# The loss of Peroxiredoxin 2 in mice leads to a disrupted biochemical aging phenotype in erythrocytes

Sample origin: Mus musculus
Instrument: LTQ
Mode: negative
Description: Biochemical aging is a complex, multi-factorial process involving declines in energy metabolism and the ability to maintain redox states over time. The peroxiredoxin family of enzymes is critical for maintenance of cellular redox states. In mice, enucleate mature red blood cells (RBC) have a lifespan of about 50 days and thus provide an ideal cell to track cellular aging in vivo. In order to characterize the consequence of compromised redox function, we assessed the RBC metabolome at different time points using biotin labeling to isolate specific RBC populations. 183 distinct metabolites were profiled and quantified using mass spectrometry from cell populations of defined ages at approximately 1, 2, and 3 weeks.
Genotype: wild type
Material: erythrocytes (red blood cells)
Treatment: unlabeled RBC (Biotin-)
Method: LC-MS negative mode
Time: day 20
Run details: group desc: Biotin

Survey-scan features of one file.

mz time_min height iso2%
326.8 6.44 1.7e3 -
507.2 6.44 1.6e3 -
390.6 6.44 1.5e3 -
447.5 6.44 1.4e3 -
540.6 6.44 1.4e3 -
443.1 6.44 1.3e3 -
533.5 6.44 1.2e3 -
539.3 6.44 1.1e3 -
292.1 6.44 1.1e3 -
444.3 6.44 1.0e3 -
289.8 6.44 9.5e2 -
248.2 6.45 1.9e3 -
329.1 6.45 1.7e3 -
379.7 6.45 1.4e3 -
371.4 6.45 1.4e3 -
498.4 6.45 1.4e3 -
591.7 6.45 1.4e3 -
424.2 6.45 1.3e3 -
337.4 6.45 1.2e3 -
445.7 6.45 1.2e3 -
455.2 6.45 1.0e3 -
280.6 6.46 2.2e3 -
420.0 6.46 1.3e3 -
456.0 6.46 1.1e3 -
519.0 6.46 1.0e3 -
410.0 6.46 9.8e2 -
385.6 6.46 9.2e2 -
288.6 6.46 1.5e3 -
355.6 6.46 1.3e3 -
442.5 6.46 1.1e3 -
296.2 6.46 1.1e3 -
465.2 6.46 9.9e2 -
348.1 6.46 9.3e2 -
490.5 6.46 9.2e2 -
268.4 6.47 1.9e3 -
262.9 6.47 1.4e3 -
504.1 6.47 1.4e3 -
341.5 6.47 1.4e3 -
448.8 6.47 1.3e3 -
380.5 6.47 1.2e3 -
461.6 6.47 1.2e3 -
529.8 6.47 1.1e3 -
582.9 6.47 1.1e3 -
523.6 6.47 1.0e3 -
468.0 6.47 9.3e2 -
528.5 6.47 9.2e2 -
312.2 6.48 2.4e3 -
476.8 6.48 1.1e3 -
424.6 6.48 9.8e2 -
310.0 6.48 9.5e2 -
377.5 6.48 1.2e3 -
414.9 6.48 1.0e3 -
461.2 6.48 9.2e2 -
366.8 6.49 2.1e3 -
412.0 6.49 1.1e3 -
478.8 6.49 1.1e3 -
501.9 6.49 1.0e3 -
396.3 6.49 9.5e2 -
392.2 6.49 9.2e2 -
287.2 6.50 4.2e3 -
275.1 6.50 2.8e3 -
436.5 6.50 1.7e3 -
392.9 6.50 1.5e3 -
531.4 6.50 1.3e3 -
412.9 6.50 1.3e3 -
345.0 6.50 1.2e3 -
500.8 6.50 1.2e3 -
453.2 6.50 9.4e2 -
243.2 6.51 1.1e4 -
150.2 6.51 1.1e4 -
258.9 6.51 9.4e3 -
246.0 6.51 7.9e3 -
136.2 6.51 6.3e3 -
266.3 6.51 2.5e3 -
365.2 6.51 2.1e3 -
344.4 6.51 1.7e3 -
304.9 6.51 1.6e3 -
361.1 6.51 1.2e3 -
419.7 6.51 1.1e3 -
508.6 6.51 1.0e3 -
506.6 6.51 9.8e2 -
363.3 6.51 2.5e3 -
476.2 6.51 1.3e3 -
336.5 6.51 1.2e3 -
291.1 6.51 1.2e3 -
399.6 6.51 1.2e3 -
439.6 6.51 1.1e3 -
572.0 6.51 1.0e3 -
487.0 6.51 9.6e2 -
640.6 6.51 9.2e2 -
212.2 6.52 5.7e3 -
384.4 6.52 1.5e3 -
294.3 6.52 1.3e3 -
321.6 6.52 1.2e3 -
417.3 6.52 1.2e3 -
496.7 6.52 1.1e3 -
353.1 6.52 1.1e3 -
332.9 6.52 1.1e3 -
344.7 6.53 1.7e3 -
347.3 6.53 1.1e3 -
483.9 6.53 1.1e3 -
144.3 6.54 5.9e3 -
328.7 6.54 2.6e3 -
352.1 6.54 1.6e3 -
380.3 6.54 1.4e3 -
374.0 6.54 1.1e3 -
304.1 6.54 9.8e2 -
327.5 6.54 1.4e3 -
412.5 6.54 1.2e3 -
378.0 6.54 1.0e3 -
446.3 6.54 9.8e2 -
315.2 6.55 2.3e3 -
379.2 6.55 1.8e3 -
450.6 6.55 1.3e3 -
289.0 6.55 1.2e3 -
404.8 6.55 1.2e3 -
408.9 6.55 9.2e2 -
276.3 6.56 1.4e3 -
382.2 6.56 1.2e3 -
331.5 6.56 1.0e3 -
290.2 6.56 9.6e2 -
194.2 6.56 4.1e3 -
247.0 6.56 2.4e3 -
288.2 6.56 2.0e3 -
348.6 6.56 1.3e3 -
438.6 6.56 1.1e3 -
456.7 6.57 1.5e3 -
486.6 6.57 9.5e2 -
373.0 6.58 1.8e3 -
381.4 6.58 9.6e2 -
385.7 6.58 9.3e2 -
463.2 6.58 9.2e2 -
442.6 6.58 9.2e2 -
195.0 6.59 6.4e3 -
351.2 6.59 3.6e3 -
363.4 6.60 2.3e3 -
338.7 6.60 1.4e3 -
464.5 6.60 1.2e3 -
226.2 6.61 1.9e3 -
265.1 6.62 1.5e3 -
463.1 6.62 1.2e3 -
306.9 6.62 1.1e3 -
278.2 6.62 1.4e3 -
274.9 6.63 3.2e3 -
250.4 6.63 3.0e3 -
298.5 6.63 1.6e3 -
326.4 6.63 9.9e2 -
373.8 6.64 1.2e3 -
303.2 6.64 1.0e3 -
366.4 6.66 9.6e2 -
275.8 6.66 9.3e2 -
222.2 6.67 1.5e3 -
429.9 6.68 9.6e2 -
410.9 6.68 1.2e3 -
367.0 6.68 9.8e2 -
266.5 6.69 1.6e3 -
289.0 6.69 1.1e3 -
258.2 6.69 1.1e3 -
222.4 6.70 2.2e3 -
350.4 6.70 1.5e3 -
332.8 6.70 1.1e3 -
311.0 6.70 9.2e2 -
406.9 6.71 1.0e3 -
328.6 6.72 1.6e3 -
326.8 6.72 1.2e3 -
274.4 6.73 2.9e3 -
128.3 6.73 2.6e3 -
329.3 6.74 1.3e3 -
288.1 6.74 1.2e3 -
362.8 6.74 9.7e2 -
302.0 6.74 1.1e3 -
315.5 6.76 1.7e3 -
329.7 6.77 1.5e3 -
298.4 6.80 9.3e2 -
245.2 6.80 2.3e3 -
222.1 6.81 1.4e3 -
263.2 6.81 1.4e3 -
352.2 6.81 9.4e2 -
302.4 6.82 1.3e3 -
365.2 6.83 1.3e3 -
266.4 6.83 1.3e3 -
272.2 6.83 1.1e3 -
338.7 6.83 1.1e3 -
294.4 6.83 1.1e3 -
363.2 6.84 1.4e3 -
286.4 6.85 3.1e3 -
245.1 6.85 2.3e3 -
226.5 6.86 1.7e3 -
238.2 6.86 1.2e3 -
288.1 6.86 1.0e3 -
393.1 6.86 9.8e2 -
268.3 6.86 1.0e3 -
372.8 6.90 1.2e3 -
120.4 6.91 5.9e3 -
329.0 6.91 1.3e3 -
310.8 6.92 9.8e2 -
460.8 6.92 9.4e2 -
333.2 6.94 1.3e3 -
278.2 6.96 1.3e3 -
302.3 6.97 1.1e3 -
